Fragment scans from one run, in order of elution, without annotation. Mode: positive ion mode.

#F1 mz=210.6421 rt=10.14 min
Mz:199.1368; y:1.000
Mz:165.1178; y:0.168
Mz:171.1217; y:0.147
Mz:156.1225; y:0.116
Mz:190.1051; y:0.116
Mz:190.1277; y:0.109
Mz:131.0025; y:0.091
Mz:200.1352; y:0.091
Mz:177.1263; y:0.084
Mz:192.1385; y:0.084

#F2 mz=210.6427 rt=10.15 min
Mz:199.1334; y:1.000
Mz:190.1335; y:0.427
Mz:208.1375; y:0.286
Mz:200.1306; y:0.250
Mz:180.1269; y:0.232
Mz:119.0042; y:0.164
Mz:146.1120; y:0.127
Mz:173.0959; y:0.127
Mz:191.1431; y:0.127
Mz:199.0440; y:0.127

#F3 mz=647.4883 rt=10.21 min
Mz:647.4865; y:1.000
Mz:337.2361; y:0.760
Mz:333.2406; y:0.208
Mz:363.2894; y:0.069
Mz:338.2377; y:0.068
Mz:645.4518; y:0.057
Mz:334.2364; y:0.047
Mz:153.1616; y:0.037
Mz:368.2003; y:0.035
Mz:274.2152; y:0.032

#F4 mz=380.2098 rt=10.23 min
Mz:339.1821; y:1.000
Mz:357.1965; y:0.963
Mz:378.2974; y:0.350
Mz:189.0062; y:0.344
Mz:337.1690; y:0.316
Mz:341.1792; y:0.270
Mz:167.0082; y:0.203
Mz:174.9882; y:0.196
Mz:203.0208; y:0.193
Mz:380.2082; y:0.172

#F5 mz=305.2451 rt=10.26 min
Mz:305.2425; y:1.000
Mz:163.1137; y:0.262
Mz:261.9320; y:0.143
Mz:113.0592; y:0.127
Mz:153.0384; y:0.119
Mz:107.0892; y:0.115
Mz:149.1314; y:0.107
Mz:287.7146; y:0.102
Mz:128.0721; y:0.098
Mz:303.1920; y:0.082

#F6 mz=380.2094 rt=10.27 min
Mz:357.1936; y:1.000
Mz:339.1821; y:0.635
Mz:358.1975; y:0.362
Mz:174.9897; y:0.301
Mz:189.0069; y:0.267
Mz:203.0259; y:0.253
Mz:142.9976; y:0.208
Mz:360.1879; y:0.205
Mz:145.0173; y:0.183
Mz:185.0090; y:0.177

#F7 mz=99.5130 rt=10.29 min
Mz:89.0010; y:1.000
Mz:97.0103; y:0.921
Mz:74.9379; y:0.529

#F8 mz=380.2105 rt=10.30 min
Mz:357.1937; y:1.000
Mz:339.1860; y:0.566
Mz:174.9905; y:0.412
Mz:358.2003; y:0.320
Mz:199.0065; y:0.285
Mz:203.0187; y:0.285
Mz:137.1335; y:0.276
Mz:188.9982; y:0.254
Mz:130.9993; y:0.219
Mz:185.0072; y:0.211

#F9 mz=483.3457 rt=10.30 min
Mz:483.3450; y:1.000
Mz:481.3680; y:0.145
Mz:481.3281; y:0.079
Mz:140.0619; y:0.051
Mz:313.2697; y:0.050
Mz:274.9263; y:0.039
Mz:322.2501; y:0.038
Mz:481.2945; y:0.037
Mz:254.2096; y:0.035
Mz:369.6788; y:0.034

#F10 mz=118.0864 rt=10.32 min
Mz:118.0870; y:1.000
Mz:76.9355; y:0.045

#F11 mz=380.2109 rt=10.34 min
Mz:339.1824; y:1.000
Mz:357.1954; y:0.500
Mz:337.1644; y:0.272
Mz:341.1829; y:0.247
Mz:189.0076; y:0.205
Mz:174.9911; y:0.186
Mz:359.1803; y:0.179
Mz:140.9824; y:0.173
Mz:209.0862; y:0.157
Mz:378.3018; y:0.157

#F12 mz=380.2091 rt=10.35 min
Mz:339.1833; y:1.000
Mz:357.1910; y:0.713
Mz:189.0072; y:0.397
Mz:358.1935; y:0.393
Mz:174.9885; y:0.353
Mz:359.1874; y:0.320
Mz:203.0201; y:0.232
Mz:181.0531; y:0.206
Mz:176.9800; y:0.198
Mz:261.1442; y:0.198

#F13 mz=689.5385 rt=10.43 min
Mz:357.2801; y:1.000
Mz:279.2328; y:0.809
Mz:315.2536; y:0.726
Mz:358.2776; y:0.326
Mz:247.1721; y:0.281
Mz:339.2735; y:0.267
Mz:261.2228; y:0.250
Mz:282.2762; y:0.233
Mz:123.1188; y:0.219
Mz:243.2133; y:0.219

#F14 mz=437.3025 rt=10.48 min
Mz:169.0261; y:1.000
Mz:437.2975; y:0.396
Mz:326.3129; y:0.168
Mz:325.3135; y:0.145
Mz:81.0716; y:0.114
Mz:435.2879; y:0.114
Mz:187.0414; y:0.112
Mz:345.2224; y:0.112
Mz:210.1160; y:0.105
Mz:353.2994; y:0.083

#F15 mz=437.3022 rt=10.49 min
Mz:169.0274; y:1.000
Mz:113.0008; y:0.334
Mz:437.3073; y:0.251
Mz:249.2581; y:0.121
Mz:187.0380; y:0.115
Mz:97.1016; y:0.083
Mz:435.2831; y:0.081
Mz:83.0840; y:0.067
Mz:325.3087; y:0.063
Mz:326.3086; y:0.055

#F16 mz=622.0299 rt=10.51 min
Mz:622.0304; y:1.000
Mz:619.3684; y:0.177
Mz:620.3853; y:0.115
Mz:267.9381; y:0.104
Mz:539.2971; y:0.104
Mz:194.9687; y:0.097
Mz:186.0773; y:0.090
Mz:520.5280; y:0.083
Mz:175.1384; y:0.078
Mz:517.3620; y:0.078

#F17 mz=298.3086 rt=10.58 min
Mz:256.2643; y:1.000
Mz:298.3123; y:0.232
Mz:257.2667; y:0.152
Mz:258.2672; y:0.029
Mz:239.2629; y:0.027
Mz:184.8897; y:0.020

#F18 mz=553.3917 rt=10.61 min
Mz:409.3447; y:1.000
Mz:145.0482; y:0.456
Mz:284.2599; y:0.319
Mz:299.2467; y:0.245
Mz:537.0008; y:0.215
Mz:551.3836; y:0.168
Mz:185.1302; y:0.161
Mz:115.9648; y:0.151
Mz:410.3570; y:0.148
Mz:407.8845; y:0.141

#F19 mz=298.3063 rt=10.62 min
Mz:256.2632; y:1.000
Mz:257.2675; y:0.232
Mz:298.3104; y:0.174
Mz:238.2425; y:0.039
Mz:170.1470; y:0.035
Mz:228.8963; y:0.032
Mz:258.2504; y:0.032
Mz:215.8942; y:0.031
Mz:256.9130; y:0.030
Mz:255.1313; y:0.029

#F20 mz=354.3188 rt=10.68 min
Mz:354.3204; y:1.000
Mz:331.3057; y:0.506
Mz:77.0083; y:0.177
Mz:332.3094; y:0.177
Mz:178.9695; y:0.173
Mz:119.0813; y:0.152
Mz:180.9716; y:0.152
Mz:261.2005; y:0.152
Mz:238.9917; y:0.148
Mz:313.2874; y:0.148

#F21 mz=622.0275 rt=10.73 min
Mz:622.0274; y:1.000
Mz:619.3655; y:0.192
Mz:620.3785; y:0.121
Mz:620.4542; y:0.117
Mz:274.9326; y:0.110
Mz:204.0894; y:0.102
Mz:467.2824; y:0.102
Mz:558.0191; y:0.102
Mz:618.4545; y:0.096
Mz:87.0425; y:0.094

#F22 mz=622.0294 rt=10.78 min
Mz:622.0323; y:1.000
Mz:204.0854; y:0.206
Mz:138.0542; y:0.194
Mz:619.3591; y:0.177
Mz:357.2769; y:0.147
Mz:620.3706; y:0.130
Mz:540.0339; y:0.128
Mz:186.0818; y:0.118
Mz:218.1143; y:0.103
Mz:243.1315; y:0.098

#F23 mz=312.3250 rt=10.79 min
Mz:312.3286; y:1.000
Mz:88.0780; y:0.130
Mz:310.3186; y:0.102
Mz:152.8453; y:0.057
Mz:271.2816; y:0.057
Mz:133.1038; y:0.055
Mz:97.0942; y:0.050
Mz:224.8761; y:0.046
Mz:251.2733; y:0.045
Mz:269.2955; y:0.041

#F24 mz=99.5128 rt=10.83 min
Mz:97.0112; y:1.000
Mz:99.5144; y:0.512

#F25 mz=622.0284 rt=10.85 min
Mz:622.0294; y:1.000
Mz:204.0895; y:0.148
Mz:398.3853; y:0.133
Mz:175.1545; y:0.102
Mz:155.0139; y:0.099
Mz:539.9804; y:0.097
Mz:620.3973; y:0.094
Mz:619.3575; y:0.085
Mz:215.0352; y:0.081
Mz:227.1966; y:0.078

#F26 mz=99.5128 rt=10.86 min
Mz:97.0134; y:1.000
Mz:88.0059; y:0.716
Mz:99.5120; y:0.621
Mz:88.4998; y:0.379
Mz:97.0574; y:0.116

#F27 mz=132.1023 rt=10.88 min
Mz:86.0971; y:1.000
Mz:132.1002; y:0.634
Mz:112.0187; y:0.190
Mz:109.0196; y:0.177
Mz:111.0201; y:0.163
Mz:97.0105; y:0.091
Mz:110.0191; y:0.085
Mz:117.9610; y:0.082
Mz:87.1010; y:0.075
Mz:115.9601; y:0.072

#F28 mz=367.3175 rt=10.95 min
Mz:365.2956; y:1.000
Mz:251.1864; y:0.444
Mz:261.0670; y:0.403
Mz:221.2239; y:0.333
Mz:208.2131; y:0.319
Mz:326.2103; y:0.292
Mz:365.1244; y:0.278
Mz:324.1186; y:0.180

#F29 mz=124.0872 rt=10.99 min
Mz:124.0854; y:1.000
Mz:102.9505; y:0.093

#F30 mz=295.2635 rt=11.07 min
Mz:97.0666; y:1.000
Mz:163.1510; y:0.955
Mz:263.2361; y:0.833
Mz:147.1137; y:0.591
Mz:264.2432; y:0.545
Mz:153.1658; y:0.515
Mz:187.0868; y:0.500
Mz:246.2271; y:0.500
Mz:75.9946; y:0.485
Mz:105.0502; y:0.485

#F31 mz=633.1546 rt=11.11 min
Mz:633.1526; y:1.000
Mz:371.1030; y:0.119
Mz:203.1301; y:0.104
Mz:227.0378; y:0.083
Mz:373.1058; y:0.078
Mz:223.0649; y:0.070
Mz:226.0416; y:0.069
Mz:145.0934; y:0.065
Mz:87.0448; y:0.061
Mz:200.0742; y:0.061

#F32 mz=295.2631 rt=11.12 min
Mz:263.2401; y:1.000
Mz:179.1798; y:0.943
Mz:245.2290; y:0.943
Mz:83.0813; y:0.714
Mz:115.9660; y:0.586
Mz:252.9505; y:0.486
Mz:133.1041; y:0.457
Mz:153.1246; y:0.457
Mz:110.1038; y:0.443
Mz:123.1163; y:0.428

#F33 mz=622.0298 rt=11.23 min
Mz:622.0291; y:1.000
Mz:619.4994; y:0.225
Mz:619.3662; y:0.212
Mz:540.0114; y:0.134
Mz:87.0432; y:0.131
Mz:618.5105; y:0.129
Mz:287.9452; y:0.118
Mz:541.0043; y:0.107
Mz:607.4628; y:0.105
Mz:175.1360; y:0.102

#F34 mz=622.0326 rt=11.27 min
Mz:622.0323; y:1.000
Mz:619.3785; y:0.284
Mz:619.4952; y:0.233
Mz:540.0173; y:0.158
Mz:620.3675; y:0.155
Mz:601.3811; y:0.126
Mz:190.8987; y:0.112
Mz:343.1931; y:0.103
Mz:161.1371; y:0.101
Mz:535.2861; y:0.101

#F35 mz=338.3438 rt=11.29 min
Mz:338.3427; y:1.000
Mz:321.3144; y:0.209
Mz:121.1020; y:0.147
Mz:271.2496; y:0.096
Mz:85.1015; y:0.088
Mz:149.1244; y:0.079
Mz:237.1977; y:0.079
Mz:312.2623; y:0.079
Mz:258.9317; y:0.073
Mz:233.2261; y:0.071

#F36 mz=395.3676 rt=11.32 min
Mz:395.3721; y:1.000
Mz:145.0992; y:0.167
Mz:287.2791; y:0.150
Mz:81.0710; y:0.120
Mz:173.1381; y:0.113
Mz:330.8276; y:0.103
Mz:157.1004; y:0.097
Mz:255.2092; y:0.097
Mz:221.2250; y:0.090
Mz:107.0879; y:0.083

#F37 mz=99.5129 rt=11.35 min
Mz:97.0111; y:1.000
Mz:88.0030; y:0.536

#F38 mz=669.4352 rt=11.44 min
Mz:669.4319; y:1.000
Mz:666.9525; y:0.176
Mz:667.4528; y:0.129
Mz:87.0431; y:0.077
Mz:646.4180; y:0.043
Mz:646.9343; y:0.042
Mz:357.2786; y:0.041
Mz:279.2327; y:0.032
Mz:358.2827; y:0.028
Mz:666.8018; y:0.028

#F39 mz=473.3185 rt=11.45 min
Mz:473.3180; y:1.000
Mz:361.1934; y:0.832
Mz:305.1315; y:0.583
Mz:417.2531; y:0.532
Mz:249.0665; y:0.389
Mz:362.1967; y:0.187
Mz:471.3227; y:0.169
Mz:361.1579; y:0.128
Mz:418.2564; y:0.089
Mz:306.1299; y:0.062

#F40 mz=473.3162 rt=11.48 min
Mz:473.3159; y:1.000
Mz:361.1977; y:0.655
Mz:305.1308; y:0.471
Mz:471.3184; y:0.361
Mz:417.2585; y:0.322
Mz:306.1372; y:0.278
Mz:362.1936; y:0.196
Mz:471.2734; y:0.173
Mz:249.0679; y:0.157
Mz:171.0816; y:0.141

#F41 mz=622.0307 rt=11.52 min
Mz:622.0270; y:1.000
Mz:619.3751; y:0.112
Mz:371.2577; y:0.109
Mz:475.9890; y:0.103
Mz:188.1565; y:0.098
Mz:203.1419; y:0.087
Mz:117.0906; y:0.084
Mz:218.1526; y:0.084
Mz:236.1653; y:0.084
Mz:413.9684; y:0.084

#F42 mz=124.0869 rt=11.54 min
Mz:124.0885; y:1.000
Mz:115.9643; y:0.103

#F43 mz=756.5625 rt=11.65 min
Mz:756.5674; y:1.000
Mz:571.8792; y:0.055
Mz:232.0209; y:0.052
Mz:753.5064; y:0.043
Mz:454.8159; y:0.040
Mz:418.2803; y:0.038
Mz:712.1851; y:0.036
Mz:87.0462; y:0.035
Mz:589.9423; y:0.035
Mz:184.0748; y:0.034

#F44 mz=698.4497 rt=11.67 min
Mz:698.4534; y:1.000
Mz:695.9778; y:0.126
Mz:696.4807; y:0.094
Mz:87.0435; y:0.085
Mz:675.4512; y:0.056
Mz:200.1235; y:0.039
Mz:184.0749; y:0.031
Mz:145.0943; y:0.030
Mz:81.0329; y:0.027
Mz:258.1578; y:0.025

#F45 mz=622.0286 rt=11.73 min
Mz:622.0258; y:1.000
Mz:618.4304; y:0.109
Mz:254.9309; y:0.100
Mz:619.3823; y:0.094
Mz:619.3494; y:0.091
Mz:558.0074; y:0.077
Mz:289.9460; y:0.075
Mz:540.0063; y:0.071
Mz:620.4720; y:0.066
Mz:407.3451; y:0.062

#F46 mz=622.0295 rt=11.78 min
Mz:622.0283; y:1.000
Mz:619.3677; y:0.178
Mz:619.7276; y:0.105
Mz:620.3633; y:0.105
Mz:239.8663; y:0.079
Mz:185.1306; y:0.077
Mz:87.0483; y:0.075
Mz:558.0112; y:0.075
Mz:175.1245; y:0.071
Mz:269.9328; y:0.071

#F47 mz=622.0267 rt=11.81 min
Mz:622.0301; y:1.000
Mz:540.0137; y:0.180
Mz:619.3600; y:0.147
Mz:619.3957; y:0.147
Mz:539.1758; y:0.095
Mz:351.2668; y:0.087
Mz:618.8991; y:0.070
Mz:287.9420; y:0.066
Mz:138.0514; y:0.062
Mz:288.9162; y:0.060

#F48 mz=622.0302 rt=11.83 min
Mz:622.0288; y:1.000
Mz:619.3719; y:0.564
Mz:620.3735; y:0.288
Mz:135.0819; y:0.136
Mz:119.0831; y:0.134
Mz:137.0717; y:0.116
Mz:233.1707; y:0.113
Mz:337.3625; y:0.113
Mz:573.3635; y:0.107
Mz:117.9619; y:0.101

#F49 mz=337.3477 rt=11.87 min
Mz:337.3488; y:1.000
Mz:335.2179; y:0.153
Mz:135.1233; y:0.092
Mz:193.1582; y:0.092
Mz:85.1002; y:0.088
Mz:322.3202; y:0.084
Mz:196.8675; y:0.080
Mz:306.2380; y:0.076
Mz:319.3322; y:0.076
Mz:277.1180; y:0.073

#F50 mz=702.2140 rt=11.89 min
Mz:371.1019; y:1.000
Mz:355.0682; y:0.778
Mz:223.0648; y:0.428
Mz:225.0419; y:0.416
Mz:299.0616; y:0.410
Mz:445.1224; y:0.328
Mz:698.9554; y:0.291
Mz:359.0261; y:0.287
Mz:372.1030; y:0.287
Mz:699.4514; y:0.268

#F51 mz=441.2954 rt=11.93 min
Mz:439.3878; y:1.000
Mz:429.7353; y:0.916
Mz:101.0781; y:0.814
Mz:160.9928; y:0.661
Mz:195.0642; y:0.661
Mz:439.2806; y:0.559
Mz:316.1686; y:0.543
Mz:97.0997; y:0.526
Mz:175.0308; y:0.458
Mz:294.2827; y:0.458

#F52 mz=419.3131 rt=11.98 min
Mz:149.0231; y:1.000
Mz:127.1474; y:0.383
Mz:85.1015; y:0.250
Mz:293.1736; y:0.119
Mz:402.3830; y:0.082
Mz:121.9727; y:0.073
Mz:167.0300; y:0.062
Mz:369.1963; y:0.062
Mz:160.1163; y:0.058
Mz:123.9797; y:0.055

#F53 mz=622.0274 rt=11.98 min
Mz:622.0311; y:1.000
Mz:619.3912; y:0.404
Mz:620.3632; y:0.186
Mz:539.9988; y:0.153
Mz:140.0750; y:0.102
Mz:187.0647; y:0.102
Mz:620.1002; y:0.102
Mz:540.9993; y:0.092
Mz:554.6577; y:0.092
Mz:515.3424; y:0.089

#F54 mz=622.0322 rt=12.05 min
Mz:622.0267; y:1.000
Mz:619.3617; y:0.308
Mz:620.3721; y:0.167
Mz:540.0026; y:0.122
Mz:619.4069; y:0.114
Mz:573.3644; y:0.079
Mz:558.0190; y:0.064
Mz:268.8167; y:0.059
Mz:265.8589; y:0.057
Mz:415.9889; y:0.057

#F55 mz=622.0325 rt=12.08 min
Mz:622.0245; y:1.000
Mz:619.3636; y:0.546
Mz:620.3696; y:0.126
Mz:573.3638; y:0.107
Mz:515.3180; y:0.088
Mz:574.3567; y:0.088
Mz:269.0866; y:0.084
Mz:331.0197; y:0.079
Mz:619.4409; y:0.079
Mz:524.5090; y:0.077

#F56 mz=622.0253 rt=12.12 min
Mz:622.0286; y:1.000
Mz:619.3698; y:0.162
Mz:620.3674; y:0.161
Mz:269.9406; y:0.094
Mz:284.8208; y:0.088
Mz:620.4306; y:0.088
Mz:539.9998; y:0.074
Mz:245.9378; y:0.062
Mz:407.9110; y:0.059
Mz:291.9454; y:0.058

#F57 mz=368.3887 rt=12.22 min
Mz:368.3850; y:1.000
Mz:123.0494; y:0.107
Mz:366.3705; y:0.083
Mz:340.7517; y:0.076
Mz:354.2469; y:0.072
Mz:139.1135; y:0.059
Mz:251.0482; y:0.059
Mz:140.9721; y:0.055
Mz:81.9034; y:0.050
Mz:186.1362; y:0.050

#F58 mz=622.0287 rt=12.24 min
Mz:622.0302; y:1.000
Mz:619.3743; y:0.409
Mz:620.3650; y:0.162
Mz:540.0284; y:0.107
Mz:540.0041; y:0.089
Mz:285.8065; y:0.087
Mz:290.9272; y:0.087
Mz:216.9875; y:0.077
Mz:605.0624; y:0.071
Mz:87.0481; y:0.069

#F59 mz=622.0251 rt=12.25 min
Mz:622.0328; y:1.000
Mz:619.3655; y:0.379
Mz:620.3713; y:0.146
Mz:540.0028; y:0.101
Mz:475.0990; y:0.087
Mz:620.1118; y:0.083
Mz:558.0086; y:0.074
Mz:619.4494; y:0.074
Mz:469.2992; y:0.072
Mz:477.9925; y:0.072

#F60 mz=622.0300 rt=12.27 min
Mz:622.0281; y:1.000
Mz:619.3527; y:0.507
Mz:117.0918; y:0.143
Mz:573.3553; y:0.132
Mz:197.1548; y:0.127
Mz:555.8682; y:0.127
Mz:620.3757; y:0.127
Mz:242.9328; y:0.113
Mz:541.3497; y:0.111
Mz:154.0829; y:0.108

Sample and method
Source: Mus musculus
MS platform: maXis
Treatment: saline control
Material: cecum
Project: CalTech murine model autism study
Accession: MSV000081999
